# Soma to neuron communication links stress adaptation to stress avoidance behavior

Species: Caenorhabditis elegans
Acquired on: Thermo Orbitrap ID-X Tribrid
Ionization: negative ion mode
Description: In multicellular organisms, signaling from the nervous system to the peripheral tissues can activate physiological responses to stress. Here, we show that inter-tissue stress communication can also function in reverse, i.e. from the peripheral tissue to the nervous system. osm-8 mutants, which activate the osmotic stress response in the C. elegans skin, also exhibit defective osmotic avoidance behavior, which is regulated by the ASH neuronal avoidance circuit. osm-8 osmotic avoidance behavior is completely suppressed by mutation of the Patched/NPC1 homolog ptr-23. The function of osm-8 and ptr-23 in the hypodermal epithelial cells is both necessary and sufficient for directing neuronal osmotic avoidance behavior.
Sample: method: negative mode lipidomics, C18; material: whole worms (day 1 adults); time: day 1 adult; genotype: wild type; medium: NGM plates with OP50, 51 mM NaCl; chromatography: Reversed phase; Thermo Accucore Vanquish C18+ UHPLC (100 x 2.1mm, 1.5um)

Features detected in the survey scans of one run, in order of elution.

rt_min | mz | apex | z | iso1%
6.25 | 494.2238 | 6.7e4 | - | -
6.25 | 563.3071 | 6.1e4 | - | -
6.25 | 499.3634 | 6.1e4 | - | -
6.25 | 443.3011 | 6.0e4 | - | -
6.25 | 267.1605 | 5.8e4 | - | -
6.25 | 543.2810 | 5.2e4 | - | -
6.28 | 463.3458 | 2.7e5 | - | -
6.28 | 580.3391 | 2.4e5 | - | -
6.28 | 379.2520 | 1.8e5 | - | -
6.28 | 315.1085 | 1.7e5 | - | -
6.28 | 385.3108 | 1.7e5 | - | -
6.28 | 441.2530 | 1.5e5 | - | -
6.28 | 671.5209 | 1.4e5 | - | -
6.28 | 261.0980 | 1.3e5 | - | -
6.28 | 489.2339 | 1.3e5 | - | -
6.28 | 1070.7781 | 1.2e5 | - | -
6.28 | 359.1346 | 1.1e5 | - | -
6.28 | 391.2335 | 1.0e5 | - | -
6.28 | 882.5272 | 1.0e5 | - | -
6.28 | 487.2911 | 9.7e4 | - | -
6.28 | 541.3744 | 8.9e4 | - | -
6.28 | 555.3899 | 8.6e4 | - | -
6.28 | 469.3531 | 8.4e4 | - | -
6.28 | 551.3072 | 8.4e4 | - | -
6.28 | 375.2385 | 8.2e4 | - | -
6.28 | 325.1294 | 8.2e4 | - | -
6.28 | 273.1709 | 7.9e4 | - | -
6.28 | 368.2417 | 7.5e4 | - | -
6.28 | 432.2318 | 7.3e4 | - | -
6.28 | 388.2053 | 7.2e4 | - | -
6.28 | 527.3957 | 7.2e4 | - | -
6.28 | 575.3437 | 6.9e4 | - | -
6.28 | 509.2601 | 6.9e4 | - | -
6.28 | 411.2022 | 6.9e4 | - | -
6.28 | 353.1603 | 6.6e4 | - | -
6.28 | 371.1344 | 5.9e4 | - | -
6.28 | 437.2027 | 5.6e4 | - | -
6.30 | 447.2701 | 3.7e5 | 1 | 23
6.30 | 910.5803 | 3.2e5 | 1 | 46
6.30 | 283.2448 | 2.5e5 | - | -
6.30 | 391.2827 | 2.3e5 | - | -
6.30 | 299.1863 | 1.8e5 | - | -
6.30 | 289.1654 | 1.5e5 | - | -
6.30 | 271.1550 | 1.4e5 | - | -
6.30 | 361.2229 | 1.4e5 | - | -
6.30 | 291.1450 | 1.4e5 | - | -
6.30 | 784.4920 | 1.3e5 | - | -
6.30 | 461.2026 | 1.2e5 | - | -
6.30 | 882.5844 | 1.2e5 | - | -
6.30 | 427.3062 | 1.1e5 | - | -
6.30 | 371.2436 | 1.0e5 | - | -
6.30 | 447.1869 | 9.6e4 | - | -
6.30 | 427.1970 | 9.5e4 | - | -
6.30 | 427.2698 | 9.2e4 | - | -
6.30 | 466.4344 | 8.8e4 | - | -
6.30 | 535.3124 | 7.8e4 | - | -
6.30 | 429.2854 | 7.6e4 | - | -
6.30 | 316.1482 | 7.4e4 | - | -
6.30 | 347.2072 | 7.3e4 | - | -
6.30 | 866.5540 | 6.9e4 | - | -
6.30 | 305.1241 | 6.2e4 | - | -
6.30 | 349.1865 | 6.1e4 | - | -
6.30 | 399.3114 | 6.0e4 | - | -
6.30 | 289.0928 | 6.0e4 | - | -
6.30 | 397.2592 | 5.7e4 | - | -
6.30 | 311.1135 | 5.5e4 | - | -
6.30 | 573.3278 | 5.2e4 | - | -
6.33 | 785.4939 | 1.3e5 | - | -
6.35 | 928.5318 | 8.1e4 | - | -
6.38 | 729.4497 | 3.8e5 | 1 | 54
6.38 | 815.4859 | 1.4e5 | - | -
6.40 | 796.5125 | 4.7e5 | 1 | 54
6.40 | 369.3371 | 4.6e5 | 1 | 23
6.43 | 799.4546 | 3.5e5 | 1 | 59
6.43 | 604.4614 | 2.4e5 | - | -
6.43 | 916.5308 | 1.3e5 | 1 | 64
6.46 | 491.3714 | 1.9e5 | - | -
6.46 | 563.2709 | 5.3e4 | - | -
6.48 | 451.2182 | 8.3e4 | - | -
6.48 | 478.2374 | 6.4e4 | - | -
6.48 | 754.5018 | 5.9e4 | - | -
6.48 | 507.2808 | 5.7e4 | - | -
6.48 | 267.1601 | 5.3e4 | - | -
6.51 | 536.3718 | 3.5e5 | - | -
6.51 | 967.5493 | 1.8e5 | - | -
6.51 | 443.2471 | 5.5e4 | - | -
6.51 | 289.9926 | 5.3e4 | - | -
6.51 | 415.3063 | 5.3e4 | - | -
6.53 | 555.4627 | 1.8e5 | - | -
6.53 | 501.2703 | 1.0e5 | - | -
6.53 | 425.3270 | 9.4e4 | - | -
6.53 | 462.2424 | 6.1e4 | - | -
6.53 | 733.4806 | 5.9e4 | - | -
6.56 | 325.3110 | 1.7e5 | - | -
6.56 | 369.2644 | 8.8e4 | - | -
6.56 | 297.1707 | 8.5e4 | - | -
6.56 | 425.2906 | 7.6e4 | - | -
6.56 | 257.2121 | 7.4e4 | - | -
6.56 | 439.3425 | 6.6e4 | - | -
6.56 | 529.3015 | 5.9e4 | - | -
6.56 | 561.3280 | 5.7e4 | - | -
6.56 | 483.3688 | 5.6e4 | - | -
6.58 | 872.5434 | 3.6e5 | 1 | 60
6.58 | 441.2855 | 9.8e4 | - | -
6.58 | 569.4423 | 8.9e4 | - | -
6.58 | 896.5643 | 8.1e4 | - | -
6.61 | 587.4889 | 4.6e5 | 1 | 43
6.61 | 870.5279 | 3.8e5 | 1 | 54
6.61 | 885.5011 | 9.2e4 | - | -
6.61 | 341.2695 | 8.7e4 | - | -
6.61 | 547.3122 | 8.3e4 | - | -
6.61 | 411.3113 | 7.0e4 | - | -
6.61 | 405.2491 | 5.6e4 | - | -
6.63 | 311.2954 | 1.3e5 | - | -
6.63 | 419.2646 | 9.6e4 | - | -
6.63 | 501.4159 | 6.8e4 | - | -
6.63 | 381.3007 | 5.9e4 | - | -
6.66 | 774.5285 | 1.1e5 | 1 | 60
6.66 | 297.2070 | 9.3e4 | - | -
6.66 | 543.3173 | 6.5e4 | - | -
6.66 | 397.2956 | 6.4e4 | - | -
6.66 | 409.2956 | 6.1e4 | - | -
6.66 | 416.2368 | 5.9e4 | - | -
6.66 | 519.3172 | 5.7e4 | - | -
6.66 | 499.3638 | 5.6e4 | - | -
6.66 | 455.3740 | 5.4e4 | - | -
6.68 | 791.4861 | 1.1e5 | - | -
6.68 | 575.3072 | 7.7e4 | - | -
6.68 | 439.3790 | 7.6e4 | - | -
6.68 | 968.5528 | 7.6e4 | - | -
6.68 | 860.4999 | 5.4e4 | - | -
6.71 | 966.5462 | 3.2e5 | - | -
6.71 | 799.4543 | 1.7e5 | - | -
6.71 | 620.4140 | 1.2e5 | - | -
6.71 | 317.1968 | 1.2e5 | - | -
6.71 | 505.2288 | 7.2e4 | - | -
6.71 | 561.2916 | 6.9e4 | - | -
6.71 | 395.3163 | 6.2e4 | - | -
6.73 | 383.3164 | 7.6e4 | - | -
6.76 | 844.5701 | 1.7e5 | 1 | 53
6.79 | 845.5058 | 8.8e4 | - | -
6.81 | 784.5126 | 3.1e5 | 1 | 50
6.81 | 880.5699 | 8.0e4 | 1 | 55
6.81 | 270.2519 | 5.3e4 | - | -
6.84 | 944.5529 | 6.7e4 | - | -
6.84 | 575.2706 | 5.2e4 | - | -
6.86 | 705.4495 | 1.3e5 | 1 | 56
6.86 | 461.2754 | 1.1e5 | - | -
6.86 | 379.2827 | 1.0e5 | - | -
6.86 | 888.5960 | 8.7e4 | - | -
6.86 | 258.1063 | 5.7e4 | - | -
6.89 | 755.4651 | 5.1e5 | 1 | 48
6.89 | 445.3532 | 2.6e5 | 1 | 27
6.89 | 954.5466 | 6.8e4 | - | -
6.89 | 387.2749 | 6.3e4 | - | -
6.89 | 794.4970 | 6.0e4 | - | -
6.89 | 1024.5498 | 5.9e4 | - | -
6.89 | 459.2961 | 5.8e4 | - | -
6.89 | 598.3048 | 5.4e4 | - | -
6.91 | 313.0784 | 8.1e4 | - | -
6.91 | 812.5357 | 5.6e4 | - | -
6.91 | 281.1758 | 5.5e4 | - | -
6.94 | 574.4509 | 4.8e5 | 1 | 33
6.94 | 563.2352 | 3.7e5 | 1 | 34
6.94 | 772.5127 | 1.6e5 | 1 | 50
6.94 | 818.4973 | 7.5e4 | - | -
6.96 | 942.5463 | 3.6e5 | - | -
6.96 | 587.4891 | 2.5e5 | - | -
6.96 | 255.1600 | 9.7e4 | - | -
6.99 | 776.5442 | 9.7e4 | - | -
6.99 | 863.5186 | 8.5e4 | 1 | 60
6.99 | 290.1326 | 5.3e4 | - | -
7.01 | 775.4551 | 2.5e5 | 1 | 58
7.01 | 339.3266 | 1.4e5 | - | -
7.01 | 573.2915 | 6.8e4 | - | -
7.01 | 353.3058 | 6.2e4 | - | -
7.01 | 409.3319 | 5.3e4 | - | -
7.04 | 943.5499 | 2.1e5 | - | -
7.04 | 846.5283 | 1.9e5 | 1 | 57
7.04 | 645.2953 | 7.4e4 | - | -
7.04 | 404.2005 | 6.1e4 | - | -
7.04 | 346.1586 | 6.1e4 | - | -
7.04 | 367.1760 | 5.6e4 | - | -
7.04 | 362.1899 | 5.5e4 | - | -
7.06 | 796.5135 | 1.7e5 | 1 | 59
7.06 | 583.1890 | 1.4e5 | - | -
7.06 | 860.4888 | 1.1e5 | 1 | 57
7.06 | 737.4397 | 1.0e5 | - | -
7.06 | 517.2290 | 6.9e4 | - | -
7.06 | 445.2804 | 5.4e4 | - | -
7.09 | 760.5128 | 1.7e5 | 1 | 45
7.09 | 363.2021 | 1.5e5 | - | -
7.09 | 428.3743 | 1.4e5 | - | -
7.09 | 355.1760 | 1.2e5 | - | -
7.09 | 515.2496 | 8.7e4 | - | -
7.09 | 427.2335 | 6.4e4 | - | -
7.09 | 836.4994 | 5.2e4 | - | -
7.12 | 485.3117 | 5.5e4 | - | -
7.14 | 379.2827 | 1.6e5 | - | -
7.14 | 756.5172 | 1.1e5 | - | -
7.14 | 778.5023 | 8.1e4 | - | -
7.14 | 742.5023 | 5.4e4 | - | -
7.17 | 415.3426 | 4.6e5 | 1 | 30
7.17 | 415.2335 | 2.1e5 | - | -
7.17 | 323.2954 | 1.6e5 | - | -
7.17 | 403.2334 | 1.4e5 | - | -
7.17 | 399.2022 | 1.4e5 | - | -
7.17 | 930.5467 | 1.1e5 | - | -
7.17 | 501.2341 | 8.4e4 | - | -
7.19 | 503.2135 | 9.5e4 | - | -
7.19 | 355.2487 | 8.2e4 | - | -
7.19 | 401.2906 | 5.8e4 | - | -
7.19 | 376.1692 | 5.4e4 | - | -
7.19 | 415.3062 | 5.3e4 | - | -
7.22 | 507.3664 | 3.8e5 | 1 | 28
7.22 | 425.3437 | 1.0e5 | - | -
7.22 | 531.2445 | 7.2e4 | - | -
7.22 | 890.5375 | 5.4e4 | - | -
7.24 | 423.3841 | 3.2e5 | 1 | 28
7.24 | 397.3320 | 1.3e5 | - | -
7.24 | 757.4812 | 8.0e4 | - | -
7.24 | 875.5625 | 6.0e4 | - | -
7.24 | 499.3273 | 5.2e4 | - | -
7.24 | 296.2676 | 5.2e4 | - | -
7.27 | 693.4495 | 3.7e5 | 1 | 36
7.27 | 872.5439 | 2.0e5 | 1 | 58
7.27 | 368.3168 | 1.5e5 | - | -
7.27 | 858.5856 | 1.3e5 | 1 | 42
7.27 | 682.4446 | 7.0e4 | - | -
7.29 | 968.5621 | 2.9e5 | 1 | 55
7.29 | 779.4859 | 8.0e4 | - | -
7.29 | 421.2440 | 6.7e4 | - | -
7.29 | 561.3280 | 5.2e4 | - | -
7.32 | 786.5074 | 5.6e5 | 1 | 47
7.32 | 886.6054 | 8.9e4 | - | -
7.32 | 425.3997 | 6.3e4 | - | -
7.37 | 855.5021 | 2.2e5 | 1 | 55
7.37 | 601.5050 | 1.8e5 | 1 | 52
7.39 | 414.3587 | 2.8e5 | - | -
7.39 | 801.4705 | 1.8e5 | 1 | 41
7.39 | 683.4289 | 6.6e4 | - | -
7.39 | 670.4447 | 5.9e4 | - | -
7.42 | 457.4260 | 4.8e5 | 1 | 35
7.42 | 289.0928 | 5.3e4 | - | -
7.44 | 583.4578 | 1.2e5 | - | -
7.44 | 796.5135 | 9.5e4 | - | -
7.44 | 813.5033 | 5.2e4 | - | -
7.47 | 892.5312 | 2.0e5 | 1 | 48
7.47 | 758.5337 | 1.1e5 | - | -
7.47 | 254.2206 | 5.4e4 | - | -
7.52 | 774.5075 | 9.1e4 | - | -
7.52 | 314.0099 | 6.2e4 | - | -
7.52 | 744.5179 | 5.6e4 | - | -
7.52 | 339.2174 | 5.3e4 | - | -
7.55 | 720.4601 | 2.9e5 | 1 | 44
7.55 | 918.5469 | 1.5e5 | 1 | 55
7.55 | 545.2602 | 7.0e4 | - | -
7.55 | 411.2021 | 5.7e4 | - | -
7.57 | 601.5049 | 2.9e5 | 1 | 51
7.57 | 519.3172 | 6.3e4 | - | -
7.60 | 757.4807 | 4.9e5 | - | -
7.60 | 812.5223 | 4.7e5 | 1 | 53
7.60 | 397.1865 | 9.6e4 | - | -
7.60 | 806.4972 | 9.4e4 | - | -
7.60 | 325.2747 | 7.4e4 | - | -
7.60 | 353.1966 | 7.0e4 | - | -
7.60 | 545.2965 | 6.9e4 | - | -
7.62 | 415.1971 | 1.9e5 | - | -
7.62 | 389.2542 | 5.6e4 | - | -
7.62 | 455.3011 | 5.5e4 | - | -
7.65 | 515.4679 | 1.3e5 | - | -
7.65 | 886.5023 | 9.4e4 | - | -
7.65 | 471.2961 | 5.9e4 | - | -
7.67 | 872.5441 | 1.8e5 | - | -
7.67 | 756.5176 | 1.3e5 | 1 | 43
7.67 | 515.3223 | 6.2e4 | - | -
7.67 | 409.2956 | 5.8e4 | - | -
7.67 | 358.1950 | 5.6e4 | - | -
7.67 | 469.2441 | 5.4e4 | - | -
7.67 | 273.9785 | 5.3e4 | - | -
7.70 | 968.5620 | 2.6e5 | 1 | 58
7.70 | 763.4548 | 2.1e5 | 1 | 33
7.70 | 589.3228 | 5.8e4 | - | -
7.70 | 603.3022 | 5.2e4 | - | -
7.72 | 405.2127 | 1.4e5 | - | -
7.75 | 736.4923 | 1.8e5 | 1 | 55
7.75 | 764.4863 | 1.2e5 | - | -
7.75 | 758.5337 | 9.3e4 | - | -
7.75 | 359.2436 | 6.2e4 | - | -
7.75 | 420.2318 | 5.5e4 | - | -
7.77 | 780.5179 | 1.2e5 | - | -
7.77 | 331.2126 | 5.6e4 | - | -
7.77 | 349.1865 | 5.2e4 | - | -
7.80 | 790.5023 | 2.3e5 | 1 | 44
7.80 | 711.4475 | 2.0e5 | 1 | 40
7.80 | 529.2652 | 8.7e4 | - | -
7.80 | 748.5130 | 8.4e4 | - | -
7.80 | 735.4794 | 8.4e4 | - | -
7.80 | 314.0098 | 6.2e4 | - | -
7.80 | 289.9926 | 5.5e4 | - | -
7.80 | 261.1706 | 5.5e4 | - | -
7.83 | 793.5015 | 4.5e5 | 1 | 41
7.83 | 912.5748 | 2.1e5 | 1 | 47
7.83 | 327.2176 | 1.1e5 | - | -
7.83 | 459.3688 | 9.4e4 | - | -
7.83 | 707.4651 | 9.1e4 | - | -
7.85 | 724.4916 | 5.2e4 | - | -
7.88 | 865.5342 | 7.5e4 | - | -
7.90 | 850.5594 | 4.6e5 | 1 | 51
7.90 | 944.5618 | 3.0e5 | 1 | 48
7.90 | 455.3739 | 2.1e5 | 1 | 33
7.90 | 305.1605 | 1.5e5 | - | -
7.90 | 445.2804 | 5.6e4 | - | -
7.90 | 300.1532 | 5.6e4 | - | -
7.90 | 257.2121 | 5.5e4 | - | -
7.93 | 786.5283 | 4.9e5 | 1 | 42
7.93 | 733.4810 | 2.0e5 | - | -
7.93 | 849.5470 | 1.3e5 | - | -
7.93 | 737.4634 | 1.2e5 | - | -
7.93 | 367.2487 | 7.7e4 | - | -
7.95 | 762.5070 | 2.8e5 | 1 | 47
7.95 | 869.5171 | 1.4e5 | - | -
7.95 | 746.4765 | 1.1e5 | - | -
7.95 | 695.4648 | 7.4e4 | - | -
7.98 | 591.3385 | 7.3e4 | - | -
7.98 | 453.3582 | 5.7e4 | - | -
8.00 | 848.5438 | 2.4e5 | - | -
8.00 | 862.6143 | 1.2e5 | 1 | 57
8.03 | 311.2591 | 9.2e4 | - | -
8.03 | 471.2597 | 8.3e4 | - | -
8.05 | 696.4601 | 2.1e5 | 1 | 38
8.05 | 442.3898 | 1.9e5 | - | -
8.05 | 367.2851 | 8.2e4 | - | -
8.05 | 782.4968 | 6.6e4 | - | -
8.05 | 499.2910 | 6.4e4 | - | -
8.05 | 508.4812 | 6.1e4 | - | -
8.05 | 253.1808 | 5.3e4 | - | -
8.08 | 794.4970 | 5.6e5 | 1 | 49
8.08 | 788.5226 | 2.7e5 | 1 | 54
8.08 | 507.4779 | 1.0e5 | - | -
8.08 | 309.1707 | 9.3e4 | - | -
8.08 | 457.2804 | 9.0e4 | - | -
8.08 | 824.4928 | 7.8e4 | - | -
8.08 | 339.2538 | 6.9e4 | - | -
8.08 | 756.5174 | 5.6e4 | - | -
8.10 | 774.5281 | 2.9e5 | 1 | 56
8.10 | 810.5282 | 1.7e5 | 1 | 53
8.10 | 411.3113 | 7.6e4 | - | -
8.10 | 280.2362 | 6.5e4 | - | -
8.10 | 457.3168 | 5.6e4 | - | -
8.13 | 439.3790 | 5.3e5 | 1 | 25
8.13 | 906.5465 | 1.9e5 | 1 | 58
8.15 | 397.3684 | 3.5e5 | 1 | 27
8.15 | 734.4757 | 3.4e5 | 1 | 46
8.15 | 429.3582 | 6.9e4 | - | -
8.15 | 772.4913 | 6.3e4 | - | -
8.18 | 784.4915 | 4.2e5 | 1 | 59
8.18 | 393.2983 | 2.6e5 | - | -
8.18 | 684.4601 | 2.1e5 | 1 | 40
8.18 | 751.4546 | 6.7e4 | - | -
8.21 | 763.5599 | 9.7e4 | - | -
8.21 | 744.5177 | 6.8e4 | - | -
8.21 | 365.2673 | 5.3e4 | - | -
8.23 | 289.0928 | 7.5e4 | - | -
8.23 | 521.2601 | 6.3e4 | - | -
8.23 | 519.4027 | 5.5e4 | - | -
8.26 | 639.5316 | 1.9e5 | - | -
8.26 | 275.1135 | 1.8e5 | - | -
8.26 | 932.5623 | 1.5e5 | 1 | 65
8.26 | 505.2288 | 5.5e4 | - | -
8.31 | 821.5892 | 1.8e5 | - | -
8.31 | 722.4760 | 1.8e5 | 1 | 49
8.31 | 920.5620 | 1.2e5 | 1 | 65
8.31 | 758.4973 | 8.9e4 | - | -
8.31 | 895.5323 | 8.5e4 | - | -
8.31 | 434.2110 | 6.4e4 | - | -
8.33 | 759.5984 | 4.6e5 | 1 | 47
8.33 | 597.4734 | 7.0e4 | - | -
8.33 | 314.0098 | 6.1e4 | - | -
8.33 | 561.3279 | 5.3e4 | - | -
8.33 | 415.1606 | 5.3e4 | - | -
8.36 | 778.5017 | 2.2e5 | - | -
8.36 | 672.4602 | 1.1e5 | - | -
8.36 | 646.4450 | 5.5e4 | - | -
8.38 | 615.5201 | 1.5e5 | - | -
8.38 | 759.4978 | 1.0e5 | - | -
8.38 | 781.5020 | 7.5e4 | - | -
8.38 | 463.2546 | 7.2e4 | - | -
8.41 | 876.5750 | 2.6e5 | 1 | 50
8.41 | 691.4573 | 1.2e5 | - | -
8.41 | 352.3217 | 8.5e4 | - | -
8.41 | 428.3741 | 8.3e4 | - | -
8.41 | 695.4652 | 8.0e4 | - | -
8.43 | 707.4652 | 2.8e5 | 1 | 38
8.43 | 637.2537 | 1.5e5 | 1 | 49
8.43 | 499.2909 | 5.4e4 | - | -
8.46 | 970.5774 | 2.3e5 | 1 | 59
8.46 | 577.2328 | 2.2e5 | 1 | 42
8.46 | 559.3486 | 5.6e4 | - | -
8.48 | 684.4602 | 4.9e5 | 1 | 40
